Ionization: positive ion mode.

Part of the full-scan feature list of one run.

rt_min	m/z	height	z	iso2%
16.44	555.576	2.1e1	-	-
16.44	546.515	2.0e1	-	-
16.44	223.996	1.9e1	-	-
16.44	599.523	1.9e1	-	-
16.44	424.375	1.2e1	-	-
16.44	697.630	1.1e1	-	-
16.45	662.662	3.8e1	-	-
16.45	522.510	2.9e1	-	-
16.45	385.296	2.6e1	-	-
16.45	587.529	2.5e1	-	-
16.45	643.601	1.2e1	-	-
16.46	182.194	3.9e1	-	-
16.46	609.616	3.6e1	-	-
16.46	664.678	3.2e1	-	-
16.46	665.696	2.3e1	-	-
16.46	611.637	2.1e1	-	-
16.46	639.679	1.7e1	-	-
16.46	691.702	1.4e1	-	-
16.46	701.587	1.3e1	-	-
16.46	646.630	4.5e1	-	-
16.46	591.562	2.9e1	-	-
16.46	525.524	2.1e1	-	-
16.46	750.549	2.0e1	-	-
16.46	533.483	1.6e1	-	-
16.46	124.092	1.1e1	-	-
16.47	564.557	5.0e1	-	-
16.47	429.320	3.1e1	-	-
16.47	445.330	2.5e1	-	-
16.47	182.971	2.4e1	-	-
16.47	597.624	2.0e1	-	-
16.47	521.483	1.7e1	-	-
16.47	112.088	1.6e1	-	-
16.47	498.513	1.5e1	-	-
16.47	111.521	1.4e1	-	-
16.48	540.554	4.1e1	-	-
16.48	676.680	3.3e1	-	-
16.48	139.990	2.3e1	-	-
16.48	528.548	1.6e1	-	-
16.49	620.621	5.0e1	-	-
16.49	644.623	3.9e1	-	-
16.49	577.548	3.6e1	-	-
16.49	607.597	3.4e1	-	-
16.49	744.606	2.3e1	-	-
16.49	673.670	1.5e1	-	-
16.49	488.400	1.1e1	-	-
16.50	674.649	2.9e1	-	-
16.50	692.687	2.8e1	-	-
16.50	139.994	2.4e1	-	-
16.50	217.111	2.1e1	-	-
16.50	631.129	2.0e1	-	-
16.50	384.354	1.5e1	-	-
16.50	761.617	1.3e1	-	-
16.50	655.588	1.0e1	-	-
16.51	385.304	3.8e1	-	-
16.51	640.223	3.5e1	-	-
16.51	702.692	1.9e1	-	-
16.51	720.707	1.7e1	-	-
16.51	112.088	1.6e1	-	-
16.51	478.444	1.3e1	-	-
16.51	591.569	3.1e1	-	-
16.51	498.505	2.6e1	-	-
16.51	570.604	1.7e1	-	-
16.51	556.593	1.5e1	-	-
16.51	141.002	1.5e1	-	-
16.51	186.987	1.5e1	-	-
16.51	335.282	1.4e1	-	-
16.52	590.572	5.0e1	-	-
16.52	568.583	4.9e1	-	-
16.52	595.601	3.5e1	-	-
16.52	560.520	3.0e1	-	-
16.52	642.585	2.8e1	-	-
16.52	103.960	2.7e1	-	-
16.52	541.572	1.7e1	-	-
16.52	707.516	1.6e1	-	-
16.52	557.485	1.5e1	-	-
16.53	589.539	3.7e1	-	-
16.53	548.513	3.6e1	-	-
16.53	553.547	2.6e1	-	-
16.53	493.454	1.8e1	-	-
16.53	617.147	1.6e1	-	-
16.53	443.343	1.6e1	-	-
16.53	105.959	1.3e1	-	-
16.54	496.490	2.6e1	-	-
16.54	661.649	1.9e1	-	-
16.54	631.120	1.9e1	-	-
16.54	640.680	1.8e1	-	-
16.54	355.282	1.8e1	-	-
16.54	526.433	1.7e1	-	-
16.54	506.484	1.5e1	-	-
16.54	147.939	9.4e0	-	-
16.55	512.538	2.0e1	-	-
16.55	561.528	1.8e1	-	-
16.56	581.580	3.9e1	-	-
16.56	632.622	3.7e1	-	-
16.56	577.561	2.6e1	-	-
16.56	102.128	2.3e1	-	-
16.56	573.515	2.0e1	-	-
16.56	415.310	1.8e1	-	-
16.56	703.700	1.2e1	-	-
16.57	537.522	2.6e1	-	-
16.57	532.489	2.5e1	-	-
16.57	510.496	2.5e1	-	-
16.57	629.582	2.0e1	-	-
16.57	525.530	1.7e1	-	-
16.57	491.427	1.6e1	-	-
16.57	243.890	1.6e1	-	-
16.57	648.645	4.5e1	-	-
16.57	536.525	3.7e1	-	-
16.57	401.294	3.3e1	-	-
16.57	546.507	2.5e1	-	-
16.57	645.606	2.4e1	-	-
16.57	569.482	2.1e1	-	-
16.58	630.611	3.7e1	-	-
16.58	688.683	2.9e1	-	-
16.58	217.107	2.5e1	-	-
16.58	716.724	2.3e1	-	-
16.58	583.608	2.0e1	-	-
16.58	371.282	1.9e1	-	-
16.58	509.480	1.2e1	-	-
16.58	504.455	1.1e1	-	-
16.58	497.486	1.1e1	-	-
16.59	536.515	3.7e1	-	-
16.59	341.267	2.1e1	-	-
16.59	663.654	1.9e1	-	-
16.59	714.679	1.8e1	-	-
16.59	599.551	1.6e1	-	-
16.60	550.543	3.9e1	-	-
16.60	549.525	2.7e1	-	-
16.60	643.610	2.1e1	-	-
16.60	733.553	1.6e1	-	-
16.60	542.573	1.5e1	-	-
16.60	541.454	1.0e1	-	-
16.60	446.323	9.7e0	-	-
16.60	396.349	9.1e0	-	-
16.61	182.198	4.4e1	-	-
16.61	702.697	2.2e1	-	-
16.61	139.994	1.7e1	-	-
16.61	683.651	1.2e1	-	-
16.62	561.516	3.3e1	-	-
16.62	644.623	3.1e1	-	-
16.62	563.531	3.1e1	-	-
16.62	658.632	2.5e1	-	-
16.62	452.405	1.5e1	-	-
16.62	698.663	1.5e1	-	-
16.62	545.491	1.5e1	-	-
16.62	453.793	9.5e0	-	-
16.62	524.518	3.7e1	-	-
16.62	609.616	3.1e1	-	-
16.62	595.612	3.1e1	-	-
16.62	567.573	3.0e1	-	-
16.62	485.382	3.0e1	-	-
16.62	584.502	2.8e1	-	-
16.62	597.517	1.6e1	-	-
16.63	551.537	2.5e1	-	-
16.63	656.615	2.4e1	-	-
16.63	473.353	1.9e1	-	-
16.63	129.993	1.6e1	-	-
16.63	143.962	1.6e1	-	-
16.63	265.977	1.4e1	-	-
16.63	555.563	1.1e1	-	-
16.64	548.519	3.2e1	-	-
16.64	522.515	2.6e1	-	-
16.64	523.502	2.5e1	-	-
16.64	569.598	2.4e1	-	-
16.64	528.547	1.8e1	-	-
16.64	693.720	1.3e1	-	-
16.65	680.713	2.6e1	-	-
16.65	631.585	2.5e1	-	-
16.65	397.330	2.4e1	-	-
16.65	703.603	2.3e1	-	-
16.65	547.514	2.1e1	-	-
16.65	707.490	1.4e1	-	-
16.65	641.558	1.1e1	-	-
16.66	589.560	2.5e1	-	-
16.66	441.356	2.2e1	-	-
16.66	674.666	2.0e1	-	-
16.67	660.653	3.2e1	-	-
16.67	510.498	2.6e1	-	-
16.67	533.484	1.8e1	-	-
16.67	730.728	1.2e1	-	-
16.68	436.354	4.4e1	-	-
16.68	658.625	3.2e1	-	-
16.68	677.683	2.2e1	-	-
16.68	273.173	1.7e1	-	-
16.68	770.743	1.1e1	-	-
16.68	339.345	1.0e1	-	-
16.68	783.580	4.8e1	-	-
16.68	574.532	2.5e1	-	-
16.68	633.633	2.4e1	-	-
16.68	702.697	2.0e1	-	-
16.68	150.028	1.6e1	-	-
16.69	595.603	4.2e1	-	-
16.69	550.535	3.6e1	-	-
16.69	534.508	3.0e1	-	-
16.69	601.538	2.1e1	-	-
16.69	619.609	2.1e1	-	-
16.69	613.535	2.0e1	-	-
16.69	670.628	1.9e1	-	-
16.69	709.517	1.4e1	-	-
16.69	501.391	1.4e1	-	-
